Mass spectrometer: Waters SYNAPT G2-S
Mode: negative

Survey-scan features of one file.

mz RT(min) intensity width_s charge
374.819 9.97 3.8e2 35 -
265.904 9.97 3.6e2 96 -
537.888 9.97 3.0e2 60 -
390.783 9.97 2.9e2 41 -
197.006 9.97 2.7e2 51 -
172.958 9.97 2.4e2 40 -
225.955 9.97 1.7e2 32 -
200.950 10.03 8.9e2 78 -
141.924 10.03 4.3e2 109 -
338.864 10.03 2.5e2 36 -
160.935 10.03 2.0e2 36 -
244.975 10.11 3.7e2 36 -
134.061 10.16 3.7e2 177 -
796.723 10.16 3.3e2 53 -
379.270 10.16 3.1e2 28 -
110.955 10.16 2.8e2 28 -
236.842 10.16 2.7e2 40 -
145.014 10.16 2.6e2 72 -
326.187 10.16 2.1e2 88 -
486.866 10.16 2.0e2 25 -
196.024 10.24 4.1e2 69 -
328.809 10.24 3.7e2 97 -
142.928 10.24 3.6e2 53 -
746.701 10.24 3.6e2 53 -
432.858 10.24 2.7e2 36 -
101.942 10.24 2.1e2 56 -
233.972 10.24 2.0e2 41 -
212.911 10.30 7.8e2 101 -
840.769 10.30 6.5e2 40 -
145.924 10.30 5.8e2 108 -
646.762 10.30 4.0e2 28 -
205.937 10.30 3.4e2 69 -
362.904 10.30 2.3e2 80 -
213.038 10.30 2.2e2 113 -
183.013 10.38 7.6e2 36 -
239.067 10.38 3.9e2 32 -
198.864 10.38 3.3e2 84 -
820.716 10.38 2.7e2 45 -
433.127 10.38 2.5e2 44 -
469.111 10.38 2.0e2 15 -
